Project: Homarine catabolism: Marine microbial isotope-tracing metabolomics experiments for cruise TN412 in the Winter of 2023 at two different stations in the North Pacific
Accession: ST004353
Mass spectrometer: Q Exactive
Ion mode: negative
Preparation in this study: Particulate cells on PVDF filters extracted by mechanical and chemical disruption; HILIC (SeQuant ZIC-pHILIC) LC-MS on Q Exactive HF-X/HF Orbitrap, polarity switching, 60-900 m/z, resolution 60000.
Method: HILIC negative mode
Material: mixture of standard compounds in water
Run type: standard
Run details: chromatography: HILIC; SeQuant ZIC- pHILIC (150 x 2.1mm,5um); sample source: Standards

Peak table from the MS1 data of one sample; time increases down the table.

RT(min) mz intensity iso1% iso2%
21.61 72.008 2.9e4 - -
21.62 121.028 1.5e5 - -
21.62 61.016 1.5e5 - -
21.62 99.019 3.7e4 - -
21.62 148.112 3.7e4 - -
21.62 111.055 3.6e4 - -
21.62 137.035 3.0e4 - -
21.62 263.912 2.9e4 - -
21.62 114.935 2.4e4 - -
21.64 255.923 6.1e4 - -
21.64 180.958 3.0e4 - -
21.65 221.943 4.1e4 - -
21.65 173.977 3.1e4 - -
21.65 195.947 2.4e4 - -
21.65 125.035 2.3e4 - -
21.67 61.017 1.8e5 - -
21.67 143.071 2.9e4 - -
21.68 188.957 3.2e4 - -
21.72 71.013 4.8e4 - -
21.72 146.024 3.6e4 - -
21.72 158.015 3.0e4 - -
21.72 261.913 2.6e4 - -
21.73 61.005 4.1e4 - -
21.73 221.445 3.9e4 - -
21.73 226.890 2.7e4 - -
21.75 61.004 6.3e4 - -
21.75 220.938 4.2e4 - -
21.75 256.424 4.0e4 - -
21.75 118.926 2.6e4 - -
21.76 61.009 3.3e4 - -
21.76 82.960 3.2e4 - -
21.76 123.969 2.1e4 - -
21.78 139.937 5.0e4 - -
21.78 254.924 4.2e4 - -
21.78 99.925 3.2e4 - -
21.79 237.124 3.4e4 - -
21.79 228.070 3.2e4 - -
21.79 274.945 3.0e4 - -
21.81 61.027 6.7e4 - -
21.81 207.948 3.1e4 - -
21.82 221.937 3.0e4 - -
21.82 180.958 2.9e4 - -
21.86 215.010 3.2e4 - -
21.86 288.958 2.9e4 - -
21.86 209.448 2.1e4 - -
21.87 61.027 5.6e4 - -
21.87 289.908 2.4e4 - -
21.89 124.051 5.0e4 - -
21.89 157.051 3.5e4 - -
21.89 133.051 3.4e4 - -
21.89 136.948 3.3e4 - -
21.90 150.067 7.4e4 - -
21.90 108.019 3.9e4 - -
21.90 175.062 2.7e4 - -
21.90 134.960 2.5e4 - -
21.93 186.933 4.8e4 - -
21.93 339.893 3.3e4 - -
21.95 254.924 5.5e4 - -
21.95 65.997 4.5e4 - -
21.95 111.019 3.9e4 - -
21.95 177.078 2.6e4 - -
21.95 119.024 2.4e4 - -
21.96 145.973 3.3e4 - -
21.98 111.936 3.3e4 - -
21.98 123.968 1.7e4 - -
22.00 230.967 3.3e4 - -
22.00 150.959 2.5e4 - -
22.01 254.425 3.7e4 - -
22.01 143.070 3.1e4 - -
22.03 256.922 4.4e4 - -
22.03 82.960 4.3e4 - -
22.03 102.055 4.3e4 - -
22.03 221.943 3.8e4 - -
22.03 230.955 3.3e4 - -
22.03 207.953 3.1e4 - -
22.04 207.948 5.7e4 - -
22.04 158.963 4.6e4 - -
22.04 263.912 3.6e4 - -
22.04 192.963 3.2e4 - -
22.04 261.913 3.1e4 - -
22.04 211.278 2.2e4 - -
22.06 212.876 3.0e4 - -
22.07 213.074 1.3e5 - -
22.07 264.413 3.1e4 - -
22.09 115.039 1.0e5 - -
22.09 96.056 3.2e4 - -
22.10 143.107 1.6e5 - -
22.10 109.941 7.0e4 - -
22.10 111.055 4.6e4 - -
22.10 173.977 3.7e4 - -
22.10 95.979 2.9e4 - -
22.12 184.937 8.9e4 - -
22.12 107.043 5.0e4 - -
22.14 132.056 1.6e5 - -
22.14 122.035 9.5e4 - -
22.14 131.035 8.2e4 - -
22.14 121.051 7.9e4 - -
22.14 118.040 7.0e4 - -
22.14 157.051 5.3e4 - -
22.14 157.011 5.1e4 - -
